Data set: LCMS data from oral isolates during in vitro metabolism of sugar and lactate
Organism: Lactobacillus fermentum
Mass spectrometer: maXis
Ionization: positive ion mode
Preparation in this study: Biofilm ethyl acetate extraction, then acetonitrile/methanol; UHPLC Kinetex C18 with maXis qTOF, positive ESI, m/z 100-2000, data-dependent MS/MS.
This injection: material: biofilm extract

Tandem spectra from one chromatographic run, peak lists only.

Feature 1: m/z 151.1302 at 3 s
91.054 <76> 95.080 <77> 106.067 <70> 120.081 <115> 122.096 <74> 132.003 <124> 134.097 <418> 134.941 <76> 135.104 <1000> 151.130 <223>

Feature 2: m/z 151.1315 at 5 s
120.081 <136> 132.000 <53> 134.097 <301> 135.103 <1000> 136.107 <135> 151.130 <293>

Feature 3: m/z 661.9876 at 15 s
288.947 <70> 306.859 <73> 318.933 <81> 356.892 <79> 508.886 <86> 540.816 <88> 586.719 <80> 636.960 <81> 659.982 <1000> 661.982 <182>

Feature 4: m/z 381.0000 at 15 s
124.010 <90> 143.016 <81> 159.987 <78> 200.044 <190> 203.051 <1000> 204.066 <78> 261.084 <76> 288.990 <114> 328.818 <79> 361.021 <103>

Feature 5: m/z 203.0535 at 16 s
112.992 <642> 128.933 <555> 131.001 <722> 138.975 <728> 143.001 <740> 147.027 <1000> 156.982 <852> 158.979 <932> 182.982 <568> 191.019 <592>

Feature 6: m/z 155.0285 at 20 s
100.991 <376> 105.018 <155> 110.011 <263> 110.977 <646> 113.964 <164> 119.018 <185> 120.029 <169> 128.026 <157> 128.986 <1000> 146.996 <554>

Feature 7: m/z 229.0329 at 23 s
93.013 <170> 98.970 <198> 115.964 <217> 128.955 <187> 145.014 <215> 149.009 <174> 157.025 <168> 161.960 <170> 227.112 <196> 229.030 <1000>

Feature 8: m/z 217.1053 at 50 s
112.994 <129> 170.996 <113> 174.968 <133> 174.989 <181> 183.092 <156> 186.134 <125> 192.012 <148> 193.001 <146> 201.000 <127> 217.104 <1000>

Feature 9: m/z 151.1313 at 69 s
53.960 <96> 120.079 <101> 120.964 <138> 121.088 <89> 132.004 <89> 134.096 <761> 135.104 <1000> 136.107 <415> 148.111 <99> 151.132 <226>

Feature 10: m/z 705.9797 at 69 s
331.954 <137> 395.975 <140> 487.881 <185> 488.985 <162> 539.406 <137> 603.029 <140> 644.010 <1000> 645.005 <160> 669.568 <135> 705.973 <244>

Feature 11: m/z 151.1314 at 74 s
119.073 <169> 120.081 <197> 128.965 <89> 132.002 <101> 134.024 <104> 134.097 <482> 135.104 <1000> 136.105 <253> 147.030 <114> 151.131 <307>

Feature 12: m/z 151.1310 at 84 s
106.064 <138> 107.049 <138> 110.008 <165> 123.059 <135> 129.022 <140> 132.080 <150> 134.097 <730> 135.104 <1000> 136.104 <147> 151.130 <604>

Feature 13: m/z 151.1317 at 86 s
110.008 <88> 120.080 <220> 126.126 <69> 128.018 <112> 132.004 <124> 134.096 <661> 135.103 <1000> 135.172 <73> 136.105 <117> 151.131 <251>

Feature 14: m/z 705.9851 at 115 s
342.929 <107> 405.128 <124> 508.886 <122> 602.040 <274> 627.991 <109> 637.992 <113> 641.035 <137> 643.880 <126> 644.006 <1000> 645.010 <199>

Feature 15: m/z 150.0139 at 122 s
106.065 <131> 110.008 <270> 118.061 <154> 120.081 <172> 121.088 <151> 132.003 <172> 134.096 <701> 135.103 <1000> 136.108 <276> 150.013 <154>

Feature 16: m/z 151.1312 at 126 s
90.980 <114> 104.013 <116> 120.086 <194> 128.015 <119> 128.988 <127> 132.105 <138> 134.097 <502> 135.103 <1000> 136.103 <134> 151.131 <659>

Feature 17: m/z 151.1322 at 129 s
93.072 <112> 96.993 <97> 106.004 <111> 118.980 <103> 120.079 <291> 132.009 <103> 134.096 <395> 135.103 <1000> 136.108 <174> 137.111 <107>

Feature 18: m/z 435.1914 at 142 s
143.036 <239> 153.021 <250> 171.033 <245> 189.043 <304> 229.108 <282> 275.114 <239> 303.117 <459> 321.121 <1000> 339.130 <267> 340.133 <282>

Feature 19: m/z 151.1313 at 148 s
93.080 <91> 106.063 <88> 111.012 <86> 120.079 <159> 132.002 <122> 133.009 <103> 134.096 <274> 135.103 <1000> 138.087 <97> 151.130 <268>

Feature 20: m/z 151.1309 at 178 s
105.073 <70> 110.974 <69> 120.079 <215> 121.084 <69> 128.020 <75> 132.001 <125> 134.095 <173> 135.103 <1000> 136.107 <243> 151.130 <384>

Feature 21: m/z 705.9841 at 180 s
170.951 <138> 448.989 <96> 468.963 <133> 490.923 <161> 574.964 <99> 590.336 <105> 622.022 <98> 644.007 <1000> 677.974 <108> 705.979 <174>

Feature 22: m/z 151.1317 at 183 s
102.044 <54> 116.935 <55> 119.019 <94> 120.081 <175> 121.082 <47> 134.094 <156> 135.104 <1000> 136.110 <94> 148.106 <50> 151.129 <122>

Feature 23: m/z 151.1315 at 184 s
107.070 <55> 113.967 <52> 120.082 <155> 130.023 <58> 132.001 <124> 134.095 <262> 135.104 <1000> 136.109 <101> 149.079 <57> 151.129 <120>

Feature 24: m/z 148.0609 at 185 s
103.051 <87> 122.063 <89> 122.095 <106> 124.013 <91> 127.000 <99> 132.002 <93> 132.096 <86> 134.095 <186> 135.104 <1000> 136.122 <84>

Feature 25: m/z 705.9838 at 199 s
267.031 <127> 398.236 <105> 403.420 <141> 440.373 <101> 526.875 <119> 539.568 <150> 576.561 <105> 602.008 <109> 637.991 <105> 644.013 <1000>

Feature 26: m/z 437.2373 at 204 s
145.019 <114> 194.008 <129> 225.968 <112> 279.998 <131> 290.132 <129> 329.970 <125> 345.932 <165> 375.009 <123> 397.196 <118> 437.234 <1000>

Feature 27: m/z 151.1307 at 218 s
88.013 <75> 106.067 <71> 110.008 <85> 120.080 <82> 132.027 <69> 133.003 <74> 134.096 <292> 135.104 <1000> 136.106 <125> 151.131 <226>

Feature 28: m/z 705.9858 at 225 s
303.844 <121> 319.104 <121> 472.500 <116> 476.892 <126> 534.858 <97> 589.176 <126> 644.004 <1000> 645.012 <118> 646.008 <95> 705.984 <101>

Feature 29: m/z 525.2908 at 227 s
190.015 <161> 201.921 <135> 294.976 <152> 330.140 <142> 368.028 <147> 386.356 <185> 439.956 <163> 462.042 <159> 472.024 <173> 525.285 <1000>

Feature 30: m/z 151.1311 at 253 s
100.957 <48> 110.974 <55> 118.067 <77> 120.081 <98> 132.003 <99> 134.095 <267> 135.104 <1000> 136.106 <200> 148.111 <127> 151.131 <269>
